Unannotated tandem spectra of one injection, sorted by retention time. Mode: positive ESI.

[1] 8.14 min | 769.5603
377.2293 40
378.2322 9
405.2246 69
406.2272 13
407.2250 4
573.4943 4
575.3850 10
576.3961 4
769.5602 100

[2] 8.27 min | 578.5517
338.3349 5
352.3611 10
366.3219 5
366.3720 100
367.3733 25
368.3735 5
370.3695 8
575.4120 41
576.4165 32
578.5471 5

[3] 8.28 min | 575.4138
352.3573 11
366.3719 32
573.4115 5
575.4141 100

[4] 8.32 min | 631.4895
461.3608 8
462.3695 4
631.4907 100

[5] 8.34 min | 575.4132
324.3205 5
352.3564 17
573.3964 5
575.4106 100

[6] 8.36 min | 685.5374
181.0831 3
391.2799 4
431.3114 8
473.3581 29
474.3625 13
515.4108 4
643.4897 5
683.5533 6
683.6062 5
685.5368 100

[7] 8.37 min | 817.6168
605.4377 25
606.4388 10
607.4446 3
817.6182 100

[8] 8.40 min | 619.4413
350.3379 4
477.9846 7
540.0074 14
558.0111 4
617.4283 4
617.4849 7
619.4393 100

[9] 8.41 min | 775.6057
195.0997 1
461.3593 1
462.3636 2
561.4097 4
562.4208 2
713.6393 1
771.6432 4
772.5576 2
772.6492 17
773.5950 13
773.6393 10
775.6058 100

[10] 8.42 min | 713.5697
182.0872 1
195.0998 1
303.2268 4
309.1243 1
433.3340 2
501.3933 21
502.3908 6
503.4029 2
515.4069 23
516.4078 10
517.4119 2
647.5196 1
711.5532 2
713.5696 100

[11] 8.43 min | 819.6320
591.4363 9
605.4380 5
816.6320 7
817.6265 32
819.6287 100

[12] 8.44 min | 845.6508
842.5211 1
845.6471 100

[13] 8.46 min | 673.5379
237.1457 4
349.2349 2
377.2660 1
405.2986 1
419.3177 1
447.3420 1
457.3671 1
461.3591 7
462.3662 2
475.3757 3
476.3782 1
489.3935 1
671.5184 1
673.5373 100

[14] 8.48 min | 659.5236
263.2397 11
321.2440 6
323.2554 15
324.2607 9
447.3448 8
461.3539 7
657.5602 11
657.6171 7
659.5237 100

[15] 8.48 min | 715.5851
197.0770 2
329.1591 2
529.4198 4
713.5690 8
715.5862 100

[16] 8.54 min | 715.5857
713.5644 4
715.5850 100

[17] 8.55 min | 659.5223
263.2368 1
323.2566 3
391.2886 2
405.2976 2
406.3019 1
419.3131 3
420.3183 1
433.3276 2
434.3325 1
447.3425 15
448.3477 7
449.3491 1
657.5553 1
659.5223 100

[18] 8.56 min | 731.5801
310.3099 1
379.1703 1
729.6065 1
731.5799 100

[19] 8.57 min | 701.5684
377.2668 10
378.2706 3
447.3434 5
487.3773 11
488.3810 5
489.3911 21
490.3951 7
517.4231 11
518.4269 3
699.5524 71
701.5686 100

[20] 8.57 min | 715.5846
279.1606 1
367.1804 1
369.2010 1
501.3908 1
713.3747 1
713.5733 6
715.5845 100

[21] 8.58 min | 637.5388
153.1259 9
163.1494 8
167.1419 8
181.1573 11
195.1733 9
247.2464 13
265.2537 18
283.2607 8
428.3895 100
429.3904 29
634.4572 16
634.5450 5
635.4307 10
637.5387 63

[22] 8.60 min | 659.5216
323.2552 2
349.2356 1
391.2795 2
405.2998 2
406.2985 1
419.3148 1
433.3323 3
434.3335 1
447.3429 18
448.3484 5
449.3579 2
617.4692 1
659.5216 100

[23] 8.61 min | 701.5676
377.2662 11
378.2685 2
391.2829 2
447.3437 6
487.3755 11
488.3794 2
489.3905 28
490.3939 6
517.4259 3
699.5530 50
701.5680 100

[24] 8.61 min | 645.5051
164.0842 1
207.1369 2
235.1661 1
253.1070 1
267.1927 2
361.2731 1
429.3916 2
430.3988 2
461.3615 6
462.3683 2
643.3614 1
643.5212 2
645.5065 100

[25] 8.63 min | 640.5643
170.1533 5
428.3875 100
429.3920 31
430.3908 5

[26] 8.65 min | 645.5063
429.3959 6
430.3966 9
461.3620 9
645.5081 100

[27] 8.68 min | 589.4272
240.2302 8
352.3669 6
366.3751 5
587.3304 5
589.4301 100

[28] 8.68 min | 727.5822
235.1359 3
303.2294 4
311.1490 3
447.3432 22
448.3458 6
515.4062 23
516.4139 7
727.5842 100

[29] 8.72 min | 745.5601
296.2929 2
307.1885 33
308.1900 9
325.2169 2
419.3130 2
447.3481 3
461.3607 2
575.4291 12
576.4274 3
711.5880 6
712.5920 4
742.6219 5
743.6122 3
745.5593 100

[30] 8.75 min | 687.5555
251.1634 2
349.2368 1
391.2835 2
433.3262 1
447.3458 1
475.3775 11
476.3806 4
477.3828 1
489.3917 1
517.4238 1
645.5098 1
685.4423 1
685.5403 1
687.5564 100

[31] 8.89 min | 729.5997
727.5827 3
729.6034 100

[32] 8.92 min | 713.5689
345.2860 4
377.2674 6
391.2802 18
448.3539 4
501.3925 21
502.3953 9
503.4035 13
504.4088 6
515.4019 6
517.4208 17
711.5901 7
713.5692 100

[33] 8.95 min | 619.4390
558.0181 8
619.4384 100

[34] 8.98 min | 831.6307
828.6537 3
831.6322 100

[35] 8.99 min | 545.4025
543.3209 4
545.4023 100

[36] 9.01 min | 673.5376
349.2384 3
391.2817 1
405.2974 2
406.3121 1
447.3391 2
461.3599 15
462.3605 5
463.3699 1
489.3993 1
503.4078 1
673.5375 100

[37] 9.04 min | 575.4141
193.0821 2
282.2406 3
384.3841 4
573.4059 6
573.4838 15
575.4114 100

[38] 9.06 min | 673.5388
349.2363 1
391.2804 1
405.2969 2
406.3044 1
447.3459 1
461.3607 14
462.3621 4
463.3689 1
489.3887 2
503.4086 2
673.5378 100

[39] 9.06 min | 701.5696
347.2917 1
377.2663 9
378.2688 2
405.2951 1
447.3492 1
475.3741 2
489.3923 7
490.3956 2
659.5233 1
701.5688 100

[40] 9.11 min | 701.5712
377.2672 1
405.2980 1
447.3452 1
475.3762 3
476.3812 1
489.3925 9
490.3958 3
491.4056 1
659.5224 1
701.5706 100

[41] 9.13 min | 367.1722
179.0684 60
179.1042 50
195.1010 47
209.0789 67
237.1074 100
284.2921 37
365.1928 35
367.1695 42

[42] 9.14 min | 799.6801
307.1923 1
461.3583 3
475.3755 14
476.3833 3
477.3818 1
503.4065 5
504.4146 2
587.4135 2
589.4444 2
601.5131 6
602.5231 3
797.5547 1
797.6630 20
799.6805 100

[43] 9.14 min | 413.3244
209.0785 5
413.3232 100

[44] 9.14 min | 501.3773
181.0837 4
499.3146 3
501.3766 100

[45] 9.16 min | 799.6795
391.2789 2
461.3610 5
462.3714 2
475.3794 18
476.3828 4
477.3874 1
503.4050 4
587.4123 2
589.4464 4
601.5137 9
602.5187 3
797.4270 1
797.6612 16
799.6808 100

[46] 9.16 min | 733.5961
195.0963 2
240.2367 2
258.2433 2
448.3523 6
518.4374 2
521.4188 43
522.4231 9
523.4234 3
730.6042 11
731.4815 2
731.6046 8
733.5969 100

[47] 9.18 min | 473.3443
271.1205 5
471.2653 5
471.3228 6
471.3781 4
473.3467 100

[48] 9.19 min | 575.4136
197.0777 3
573.3923 5
573.4758 4
575.4116 100

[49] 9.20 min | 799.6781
307.1856 1
419.3109 2
461.3627 2
462.3654 2
475.3745 16
476.3790 3
477.3777 2
503.4062 6
504.4048 1
589.4438 3
601.5117 6
602.5209 5
797.6656 3
799.6783 100

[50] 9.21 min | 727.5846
235.1630 2
257.1507 2
391.2792 5
405.2974 13
406.2984 4
447.3441 10
448.3531 3
515.4099 26
516.4116 5
517.4232 7
518.4264 3
725.6019 7
725.6794 4
727.5853 100

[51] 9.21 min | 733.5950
263.2336 5
447.3427 6
448.3454 7
449.3447 4
507.4149 4
517.4216 6
518.4230 6
521.4202 33
522.4212 9
545.4587 4
729.5993 7
730.6053 56
731.6174 20
733.5942 100

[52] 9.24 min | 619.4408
230.2484 4
235.1292 6
406.4054 12
407.4120 9
424.4149 6
477.9873 4
540.0055 9
558.0215 4
617.4366 4
619.4381 100

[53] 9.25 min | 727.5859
195.0990 2
257.1515 1
391.2843 4
392.2914 1
405.2964 17
406.3006 4
447.3420 1
475.3750 3
515.4072 21
516.4128 7
517.4245 11
518.4260 3
725.6104 5
727.5861 100

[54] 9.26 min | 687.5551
377.2638 1
378.2740 1
419.3149 4
420.3170 1
433.3357 3
434.3334 1
447.3444 3
448.3448 2
475.3757 16
476.3818 4
477.3877 1
645.5100 1
685.4427 1
687.5549 100

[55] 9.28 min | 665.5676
149.1331 6
181.1588 5
193.0829 5
195.1747 13
209.0751 5
213.1851 7
663.4670 79
665.5670 100

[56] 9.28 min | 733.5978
475.3755 6
503.4107 4
517.4261 9
518.4277 15
729.6025 8
730.6065 100
731.6117 35
733.5982 38

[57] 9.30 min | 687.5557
377.2646 3
391.2854 1
419.3122 2
433.3257 2
447.3451 2
448.3528 1
475.3766 15
476.3837 5
477.3911 2
489.3952 2
645.5103 1
685.4263 1
685.5593 1
687.5553 100

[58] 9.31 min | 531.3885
529.3797 4
531.3862 100

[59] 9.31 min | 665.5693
181.1595 6
195.1703 8
199.1645 8
295.1647 8
433.2944 5
663.4647 70
665.5689 100

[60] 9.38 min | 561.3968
559.3862 12
561.3967 100

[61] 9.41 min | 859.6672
195.0971 3
647.4866 31
648.4863 10
649.4906 4
857.6723 2
859.6624 100

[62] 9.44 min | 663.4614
495.2635 9
661.4487 7
661.5433 11
663.4627 100

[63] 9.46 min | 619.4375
223.0989 4
282.2837 9
540.0056 5
616.5616 4
617.4292 5
619.4374 100

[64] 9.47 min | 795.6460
303.2316 13
304.2292 3
515.4033 30
516.4056 7
583.4716 24
584.4636 4
792.6396 6
793.6583 16
795.6454 100

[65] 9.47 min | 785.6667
253.1064 2
461.3593 5
463.3075 2
475.3795 3
575.4240 3
617.4662 2
782.5333 2
783.6649 3
785.6639 100

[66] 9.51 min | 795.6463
193.0893 2
235.1669 2
244.2243 2
303.2290 7
304.2406 2
515.4060 22
516.4091 9
517.4189 3
583.4675 18
584.4735 8
585.4614 2
792.6461 2
793.6520 2
795.6458 100

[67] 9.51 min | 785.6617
195.0950 2
251.1212 1
385.2058 2
461.3628 2
463.3090 1
464.3039 1
475.3704 2
575.4247 1
587.5036 2
617.4793 2
715.5831 1
783.6329 2
783.7208 1
785.6619 100

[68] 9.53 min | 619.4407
177.0956 2
282.2772 3
313.1638 2
330.1565 2
477.9949 3
539.9966 5
558.0076 3
616.5633 5
617.3275 2
617.4537 3
619.4397 100

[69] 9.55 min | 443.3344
179.0704 3
443.3354 100

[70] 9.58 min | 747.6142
179.0707 2
195.0970 3
535.4307 32
536.4363 14
537.4358 3
744.5969 3
745.5513 3
745.6400 3
747.6095 100

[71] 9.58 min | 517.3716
197.0838 4
237.1098 4
515.3475 8
515.3947 5
517.3700 100

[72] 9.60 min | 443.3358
235.1275 3
255.1209 3
443.3344 100

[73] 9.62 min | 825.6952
469.3267 2
501.3921 9
502.3941 2
503.4039 8
504.4108 2
627.5339 13
628.5353 2
823.4621 1
825.6948 100

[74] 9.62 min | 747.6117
254.2479 5
535.4322 35
536.4350 13
744.6174 12
745.6213 11
747.6128 100

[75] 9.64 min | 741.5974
179.1025 2
181.0826 2
195.1004 2
325.1632 2
345.2787 2
405.2943 4
406.3006 2
419.3104 11
420.3194 2
515.4101 6
529.4218 30
530.4244 13
531.4252 3
741.5999 100

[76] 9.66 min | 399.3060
197.0774 5
399.3080 100

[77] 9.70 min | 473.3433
471.3329 6
473.3422 100

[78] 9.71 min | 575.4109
211.0916 2
572.4102 3
575.4116 100

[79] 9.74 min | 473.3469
417.2964 4
471.3245 5
473.3461 100

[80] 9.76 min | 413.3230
217.1073 5
413.3242 100

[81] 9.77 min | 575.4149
195.1010 3
198.0854 3
573.3405 2
573.4017 5
575.4153 100

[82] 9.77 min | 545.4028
181.0827 4
545.4033 100

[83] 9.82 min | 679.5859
197.0779 7
293.1382 7
318.1870 7
470.4352 50
471.4399 22
676.5721 6
677.4797 59
677.5715 6
679.5832 100

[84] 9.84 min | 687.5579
181.0840 2
209.0810 1
249.1861 2
255.1208 2
267.1929 1
329.1596 2
349.2108 1
461.3677 7
462.3668 3
685.4323 3
685.5737 1
687.5571 100

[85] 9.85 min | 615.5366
197.0797 5
313.1620 6
347.2935 14
348.2979 6
615.5351 100

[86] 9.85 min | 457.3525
455.1886 4
457.3496 100

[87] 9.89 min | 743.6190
447.3478 1
475.3774 12
476.3810 5
489.3943 10
490.3967 3
515.3979 1
529.4208 1
531.4383 6
532.4437 2
741.4532 1
741.5967 3
743.6188 100

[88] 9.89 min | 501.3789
209.0832 4
501.3783 100

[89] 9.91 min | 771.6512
263.2364 5
489.3934 10
490.3905 5
557.4493 4
559.4637 8
701.5715 4
769.5721 4
769.6340 26
771.6482 100

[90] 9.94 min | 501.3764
499.3633 5
501.3756 100

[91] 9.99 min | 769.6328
303.2263 5
409.1891 5
489.3932 17
490.3979 5
515.4113 22
557.4667 7
558.4475 7
766.5353 8
769.6375 100

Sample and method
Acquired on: maXis
Run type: standard
Material: synthetic acyl ester mixture with fatty acid C13:1
Method: LC-MS/MS, maXis Q-ToF, positive mode
Dataset: Synthetic mixtures of acyl esters
Tags: acyl esters, lipid
MassIVE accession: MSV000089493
